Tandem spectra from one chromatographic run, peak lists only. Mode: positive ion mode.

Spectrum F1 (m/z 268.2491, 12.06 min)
peak_mz: 85.0664; i: 12 | peak_mz: 102.0961; i: 15 | peak_mz: 111.0870; i: 12 | peak_mz: 186.2024; i: 78 | peak_mz: 226.2347; i: 100 | peak_mz: 227.2381; i: 15

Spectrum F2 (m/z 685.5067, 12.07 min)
peak_mz: 158.9383; i: 1 | peak_mz: 173.1314; i: 1 | peak_mz: 226.9314; i: 2 | peak_mz: 255.1909; i: 2 | peak_mz: 280.1791; i: 2 | peak_mz: 289.1606; i: 2 | peak_mz: 293.1254; i: 2 | peak_mz: 321.1494; i: 1 | peak_mz: 355.1784; i: 3 | peak_mz: 369.3411; i: 2 | peak_mz: 682.6042; i: 4 | peak_mz: 683.3694; i: 1 | peak_mz: 683.4296; i: 2 | peak_mz: 683.5260; i: 1 | peak_mz: 683.6066; i: 4 | peak_mz: 685.5042; i: 100

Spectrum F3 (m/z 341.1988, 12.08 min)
peak_mz: 147.0867; i: 8 | peak_mz: 206.9952; i: 6 | peak_mz: 297.3193; i: 9 | peak_mz: 323.1883; i: 5 | peak_mz: 339.1836; i: 27 | peak_mz: 341.1974; i: 100

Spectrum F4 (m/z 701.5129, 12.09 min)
peak_mz: 97.0685; i: 6 | peak_mz: 135.0879; i: 5 | peak_mz: 226.9334; i: 9 | peak_mz: 293.1244; i: 90 | peak_mz: 294.1253; i: 11 | peak_mz: 311.2639; i: 4 | peak_mz: 317.1621; i: 10 | peak_mz: 699.5345; i: 12 | peak_mz: 701.5142; i: 100

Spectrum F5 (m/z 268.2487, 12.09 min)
peak_mz: 83.0501; i: 18 | peak_mz: 97.0679; i: 12 | peak_mz: 142.1346; i: 12 | peak_mz: 184.1862; i: 12 | peak_mz: 186.1996; i: 54 | peak_mz: 224.2177; i: 8 | peak_mz: 226.2355; i: 100 | peak_mz: 227.2399; i: 18 | peak_mz: 268.2511; i: 29

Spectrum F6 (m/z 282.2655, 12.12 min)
peak_mz: 80.9112; i: 6 | peak_mz: 83.0508; i: 6 | peak_mz: 100.0796; i: 10 | peak_mz: 104.0175; i: 6 | peak_mz: 142.1339; i: 5 | peak_mz: 214.0888; i: 7 | peak_mz: 238.2389; i: 9 | peak_mz: 240.2516; i: 100 | peak_mz: 241.2543; i: 13 | peak_mz: 282.2679; i: 31

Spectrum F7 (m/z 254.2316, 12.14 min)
peak_mz: 95.0535; i: 5 | peak_mz: 97.0676; i: 8 | peak_mz: 100.0808; i: 7 | peak_mz: 109.0683; i: 6 | peak_mz: 114.0984; i: 15 | peak_mz: 126.1003; i: 7 | peak_mz: 128.1127; i: 6 | peak_mz: 148.0510; i: 7 | peak_mz: 193.1714; i: 6 | peak_mz: 211.2045; i: 7 | peak_mz: 212.2182; i: 100 | peak_mz: 213.2220; i: 13 | peak_mz: 252.1014; i: 5 | peak_mz: 254.2347; i: 10

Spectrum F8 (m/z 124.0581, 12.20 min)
peak_mz: 77.0028; i: 4 | peak_mz: 83.0249; i: 26 | peak_mz: 106.0323; i: 10 | peak_mz: 107.0280; i: 18 | peak_mz: 110.0538; i: 4 | peak_mz: 122.0519; i: 3 | peak_mz: 122.0661; i: 5 | peak_mz: 124.0584; i: 100

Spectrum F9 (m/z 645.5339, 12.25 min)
peak_mz: 95.0532; i: 5 | peak_mz: 121.0720; i: 5 | peak_mz: 256.2484; i: 9 | peak_mz: 262.2381; i: 60 | peak_mz: 263.2425; i: 10 | peak_mz: 264.2538; i: 77 | peak_mz: 265.2571; i: 13 | peak_mz: 280.2496; i: 46 | peak_mz: 281.2536; i: 15 | peak_mz: 282.2671; i: 4 | peak_mz: 334.3006; i: 5 | peak_mz: 500.4803; i: 76 | peak_mz: 501.4824; i: 28 | peak_mz: 502.4944; i: 100 | peak_mz: 503.4986; i: 36 | peak_mz: 504.5013; i: 8 | peak_mz: 518.4897; i: 75 | peak_mz: 519.4934; i: 24 | peak_mz: 520.5057; i: 100 | peak_mz: 521.5084; i: 37 | peak_mz: 522.5141; i: 8 | peak_mz: 627.5144; i: 5

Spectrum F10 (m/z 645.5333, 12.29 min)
peak_mz: 95.0519; i: 6 | peak_mz: 111.0865; i: 6 | peak_mz: 121.0716; i: 4 | peak_mz: 126.0027; i: 5 | peak_mz: 245.2109; i: 5 | peak_mz: 262.2383; i: 48 | peak_mz: 263.2433; i: 8 | peak_mz: 264.2531; i: 62 | peak_mz: 265.2572; i: 14 | peak_mz: 280.2494; i: 43 | peak_mz: 281.2536; i: 7 | peak_mz: 282.2611; i: 4 | peak_mz: 500.4816; i: 81 | peak_mz: 501.4826; i: 26 | peak_mz: 502.4949; i: 68 | peak_mz: 503.4976; i: 32 | peak_mz: 504.5056; i: 7 | peak_mz: 518.4903; i: 80 | peak_mz: 519.4933; i: 18 | peak_mz: 520.5058; i: 100 | peak_mz: 521.5106; i: 26 | peak_mz: 522.5143; i: 7

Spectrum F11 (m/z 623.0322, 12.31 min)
peak_mz: 289.9299; i: 5 | peak_mz: 290.9157; i: 4 | peak_mz: 329.9465; i: 4 | peak_mz: 331.9433; i: 9 | peak_mz: 351.9486; i: 6 | peak_mz: 393.9625; i: 17 | peak_mz: 413.9713; i: 9 | peak_mz: 415.9665; i: 11 | peak_mz: 455.9827; i: 14 | peak_mz: 475.9908; i: 18 | peak_mz: 477.9852; i: 30 | peak_mz: 540.0046; i: 74 | peak_mz: 541.0068; i: 8 | peak_mz: 558.0155; i: 24 | peak_mz: 623.0320; i: 100

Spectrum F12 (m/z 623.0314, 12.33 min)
peak_mz: 289.9288; i: 4 | peak_mz: 290.9137; i: 4 | peak_mz: 331.9432; i: 8 | peak_mz: 351.9511; i: 5 | peak_mz: 393.9633; i: 20 | peak_mz: 395.9612; i: 4 | peak_mz: 413.9716; i: 10 | peak_mz: 415.9666; i: 11 | peak_mz: 455.9836; i: 15 | peak_mz: 457.9766; i: 4 | peak_mz: 475.9892; i: 17 | peak_mz: 477.9843; i: 28 | peak_mz: 478.9842; i: 4 | peak_mz: 540.0034; i: 82 | peak_mz: 541.0084; i: 9 | peak_mz: 558.0156; i: 25 | peak_mz: 623.0315; i: 100

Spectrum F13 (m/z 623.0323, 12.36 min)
peak_mz: 269.9210; i: 5 | peak_mz: 289.9306; i: 4 | peak_mz: 290.9132; i: 4 | peak_mz: 331.9431; i: 11 | peak_mz: 351.9518; i: 9 | peak_mz: 373.9569; i: 4 | peak_mz: 393.9630; i: 22 | peak_mz: 413.9697; i: 12 | peak_mz: 415.9645; i: 13 | peak_mz: 455.9839; i: 17 | peak_mz: 457.9756; i: 6 | peak_mz: 475.9893; i: 20 | peak_mz: 477.9849; i: 39 | peak_mz: 478.9844; i: 5 | peak_mz: 540.0035; i: 100 | peak_mz: 541.0054; i: 11 | peak_mz: 558.0152; i: 31 | peak_mz: 623.0317; i: 100

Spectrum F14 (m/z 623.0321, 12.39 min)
peak_mz: 289.9306; i: 5 | peak_mz: 331.9420; i: 9 | peak_mz: 351.9514; i: 6 | peak_mz: 353.9468; i: 4 | peak_mz: 393.9632; i: 17 | peak_mz: 413.9718; i: 11 | peak_mz: 415.9655; i: 12 | peak_mz: 455.9833; i: 14 | peak_mz: 457.9773; i: 4 | peak_mz: 475.9893; i: 16 | peak_mz: 477.9852; i: 30 | peak_mz: 478.9876; i: 4 | peak_mz: 540.0031; i: 82 | peak_mz: 541.0046; i: 8 | peak_mz: 558.0161; i: 24 | peak_mz: 623.0314; i: 100

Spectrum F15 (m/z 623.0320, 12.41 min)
peak_mz: 289.9287; i: 3 | peak_mz: 331.9433; i: 8 | peak_mz: 351.9514; i: 6 | peak_mz: 393.9633; i: 16 | peak_mz: 413.9696; i: 10 | peak_mz: 415.9648; i: 9 | peak_mz: 455.9822; i: 12 | peak_mz: 457.9787; i: 5 | peak_mz: 475.9903; i: 14 | peak_mz: 477.9857; i: 30 | peak_mz: 478.9847; i: 3 | peak_mz: 540.0043; i: 79 | peak_mz: 541.0077; i: 9 | peak_mz: 558.0155; i: 24 | peak_mz: 623.0318; i: 100

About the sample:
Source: Sarcophyton glaucum
Instrument: maXis
Material: soft coral crude extract
Latitude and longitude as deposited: 7.26 N, 134.52 E
Method: C18 reverse phase, ESI positive, maXis
Strain: S. glaucum clade F
Extract: dichloromethane-methanol (1:1)
Setting: Short Drop-Off, outer slope
Study: Sarcophyton coral samples from Palau
Accession: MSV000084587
